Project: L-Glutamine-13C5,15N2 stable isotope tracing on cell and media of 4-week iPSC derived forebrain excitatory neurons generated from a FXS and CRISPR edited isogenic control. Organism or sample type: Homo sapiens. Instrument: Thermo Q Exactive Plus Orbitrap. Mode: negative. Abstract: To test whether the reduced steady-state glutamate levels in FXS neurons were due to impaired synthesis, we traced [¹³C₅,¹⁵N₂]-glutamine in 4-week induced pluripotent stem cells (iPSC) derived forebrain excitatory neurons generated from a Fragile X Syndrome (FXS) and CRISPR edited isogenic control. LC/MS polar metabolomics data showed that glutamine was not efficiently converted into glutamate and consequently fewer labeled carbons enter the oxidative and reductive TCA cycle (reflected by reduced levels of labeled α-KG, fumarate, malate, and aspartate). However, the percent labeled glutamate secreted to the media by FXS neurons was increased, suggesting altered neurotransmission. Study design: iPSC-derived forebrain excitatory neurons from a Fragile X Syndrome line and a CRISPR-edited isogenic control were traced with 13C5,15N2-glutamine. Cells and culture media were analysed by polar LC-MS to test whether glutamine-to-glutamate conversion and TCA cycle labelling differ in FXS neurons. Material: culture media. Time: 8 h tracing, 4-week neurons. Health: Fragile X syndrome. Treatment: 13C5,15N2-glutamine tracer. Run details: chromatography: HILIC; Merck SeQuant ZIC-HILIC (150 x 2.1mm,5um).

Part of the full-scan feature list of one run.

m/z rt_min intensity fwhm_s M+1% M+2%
211.073 15.00 2.7e5 9 - -
162.030 15.00 2.7e5 14 - -
219.089 15.00 2.6e5 13 - -
215.094 15.00 2.4e5 9 - -
176.082 15.00 2.3e5 14 - -
230.105 15.00 2.3e5 7 3 -
115.029 15.00 2.2e5 13 - -
267.100 15.00 2.2e5 3 - -
212.057 15.00 2.2e5 9 - -
144.019 15.00 2.1e5 12 - -
244.084 15.00 2.0e5 7 - -
235.121 15.00 2.0e5 239 - -
170.047 15.00 1.9e5 12 - -
182.047 15.00 1.9e5 13 - -
237.089 15.00 1.9e5 7 - -
215.057 15.00 1.8e5 12 - -
186.067 15.00 1.7e5 13 - -
201.041 15.00 1.6e5 7 - -
188.094 15.00 1.6e5 14 - -
174.030 15.00 1.6e5 12 - -
271.095 15.00 1.6e5 7 - -
257.116 15.00 1.5e5 7 - -
188.046 15.00 1.5e5 13 - -
281.116 15.00 1.5e5 4 - -
141.020 15.00 1.5e5 9 - -
258.100 15.00 1.5e5 7 - -
269.116 15.00 1.4e5 7 - -
217.084 15.00 1.4e5 12 - -
227.105 15.00 1.4e5 7 - -
283.095 15.00 1.3e5 4 - -
256.084 15.00 1.3e5 7 - -
172.070 15.00 1.3e5 9 - -
254.105 15.00 1.3e5 3 - -
234.100 15.00 1.2e5 7 - -
125.023 15.00 1.2e5 61 - -
285.111 15.00 1.2e5 4 - -
163.051 15.00 1.2e5 14 - -
181.051 15.00 1.2e5 6 - -
216.053 15.00 1.2e5 12 - -
104.024 15.08 2.3e5 7 - -
115.014 15.08 1.6e5 7 - -
136.014 15.08 1.5e5 12 - -
187.062 15.10 9.4e5 14 - -
146.035 15.10 8.9e5 14 - -
202.073 15.10 8.0e5 14 - -
201.078 15.10 6.5e5 14 - -
214.073 15.10 5.9e5 14 - -
117.020 15.10 5.7e5 7 - -
158.046 15.10 5.4e5 14 - -
178.062 15.10 5.3e5 14 - -
190.073 15.10 5.2e5 14 - -
191.057 15.10 5.2e5 14 - -
94.003 15.10 4.9e5 7 - -
184.062 15.10 4.8e5 14 - -
147.030 15.10 4.6e5 14 - -
228.089 15.10 4.6e5 4 - -
176.046 15.10 4.4e5 14 - -
76.003 15.10 3.8e5 6 - -
196.062 15.10 3.7e5 14 - -
108.038 15.10 3.5e5 14 - -
200.057 15.10 3.5e5 13 - -
159.030 15.10 3.4e5 13 - -
203.057 15.10 3.4e5 14 - -
199.062 15.10 3.4e5 14 - -
151.062 15.10 3.3e5 14 - -
160.062 15.10 3.3e5 14 - -
135.067 15.10 3.2e5 14 - -
169.051 15.10 3.1e5 13 - -
155.035 15.10 3.1e5 6 - -
174.078 15.10 3.1e5 14 - -
142.040 15.10 3.1e5 13 - -
241.084 15.10 2.8e5 4 - -
229.084 15.10 2.8e5 3 - -
225.089 15.10 2.7e5 4 - -
143.035 15.10 2.7e5 14 - -
212.094 15.10 2.6e5 13 - -
176.057 15.10 2.6e5 13 - -
232.084 15.10 2.6e5 4 - -
189.041 15.10 2.6e5 13 - -
230.068 15.10 2.5e5 4 - -
218.068 15.10 2.4e5 14 - -
213.078 15.10 2.3e5 13 - -
240.089 15.10 2.2e5 4 3 -
149.054 15.10 2.2e5 14 - -
242.105 15.10 2.2e5 4 - -
220.084 15.10 2.1e5 4 - -
76.987 15.10 2.1e5 7 - -
246.100 15.10 2.0e5 3 - -
84.019 15.10 2.0e5 6 - -
146.046 15.10 1.9e5 13 - -
239.105 15.10 1.9e5 3 - -
84.027 15.10 1.8e5 7 - -
107.037 15.10 1.8e5 6 - -
174.041 15.10 1.8e5 14 - -
167.057 15.10 1.7e5 14 - -
259.095 15.10 1.6e5 3 - -
180.041 15.10 1.6e5 13 - -
194.057 15.10 1.6e5 13 - -
224.094 15.10 1.6e5 4 - -
253.085 15.10 1.6e5 4 - -
122.071 15.10 1.6e5 14 - -
121.003 15.10 1.6e5 12 - -
119.035 15.10 1.5e5 6 - -
231.089 15.10 1.5e5 4 - -
227.069 15.10 1.4e5 4 - -
215.068 15.10 1.4e5 12 - -
254.105 15.10 1.4e5 3 - -
137.054 15.10 1.4e5 6 - -
164.065 15.10 1.4e5 13 - -
137.071 15.10 1.4e5 14 - -
135.038 15.10 1.4e5 13 - -
242.068 15.10 1.4e5 3 - -
197.058 15.10 1.4e5 12 - -
231.100 15.10 1.4e5 3 - -
223.074 15.10 1.4e5 4 - -
256.084 15.10 1.4e5 4 - -
186.042 15.10 1.3e5 13 - -
229.073 15.10 1.3e5 3 - -
273.111 15.10 1.3e5 3 - -
227.105 15.10 1.3e5 3 - -
206.068 15.10 1.2e5 13 - -
221.068 15.10 1.2e5 4 - -
152.082 15.10 1.2e5 13 - -
146.035 15.44 6.9e5 14 - -
117.020 15.44 3.6e5 9 - -
114.019 15.44 3.5e5 16 - -
89.013 15.44 3.4e5 9 - -
183.067 15.44 2.1e5 16 - -
176.057 15.44 1.9e5 14 - -
165.041 15.44 1.8e5 14 - -
240.089 15.44 1.7e5 10 - -
237.089 15.44 1.6e5 7 - -
242.105 15.44 1.6e5 9 - -
220.084 15.44 1.5e5 10 - -
144.019 15.44 1.5e5 9 - -
182.056 15.44 1.4e5 16 - -
215.094 15.44 1.3e5 14 - -
188.082 15.44 1.2e5 14 - -
228.089 15.44 3.1e5 9 15 -
225.089 15.44 2.3e5 8 - -
95.024 15.46 9.7e5 14 - -
90.009 15.46 9.6e5 14 - -
150.066 15.46 9.2e5 16 8 -
110.035 15.46 9.0e5 13 - -
93.008 15.46 8.8e5 14 - -
123.055 15.46 8.7e5 16 - -
162.066 15.46 8.4e5 14 - -
137.035 15.46 8.2e5 14 - -
189.078 15.46 8.1e5 14 - -
125.035 15.46 7.9e5 13 - -
147.067 15.46 7.7e5 14 - -
160.051 15.46 7.6e5 14 - -
82.040 15.46 7.6e5 14 - -
149.046 15.46 7.2e5 14 - -
186.078 15.46 7.0e5 14 - -
187.062 15.46 6.8e5 16 - -
173.046 15.46 6.6e5 14 - -
119.024 15.46 6.5e5 16 - -
111.019 15.46 6.4e5 13 - -
202.073 15.46 6.2e5 14 - -
172.062 15.46 6.2e5 14 - -
97.040 15.46 6.0e5 14 - -
177.078 15.46 5.8e5 14 - -
116.024 15.46 5.7e5 14 - -
164.046 15.46 5.7e5 14 - -
152.046 15.46 5.0e5 14 - -
166.061 15.46 5.0e5 14 - -
144.056 15.46 4.9e5 14 - -
138.066 15.46 4.9e5 14 - -
150.030 15.46 4.8e5 14 - -
198.078 15.46 4.8e5 14 - -
216.089 15.46 4.6e5 14 - -
76.987 15.46 4.6e5 4 - -
123.019 15.46 4.5e5 14 - -
146.071 15.46 4.3e5 14 - -
139.050 15.46 4.3e5 16 - -
94.029 15.46 4.2e5 16 - -
201.078 15.46 4.2e5 16 - -
96.008 15.46 4.1e5 13 - -
135.030 15.46 4.0e5 14 - -
191.057 15.46 4.0e5 16 - -
178.062 15.46 4.0e5 14 - -
214.073 15.46 4.0e5 16 - -
188.057 15.46 3.9e5 14 - -
120.019 15.46 3.9e5 14 - -
140.046 15.46 3.8e5 13 - -
190.073 15.46 3.8e5 16 - -
138.030 15.46 3.8e5 14 - -
158.046 15.46 3.8e5 14 - -
173.083 15.46 3.7e5 16 - -
135.055 15.46 3.7e5 16 - -
184.062 15.46 3.7e5 14 - -
108.056 15.46 3.6e5 16 - -
174.067 15.46 3.5e5 16 - -
151.050 15.46 3.4e5 16 - -
147.030 15.46 3.4e5 14 - -
176.046 15.46 3.3e5 14 - -
205.073 15.46 3.3e5 16 - -
193.073 15.46 3.2e5 16 - -
134.071 15.46 3.1e5 14 - -
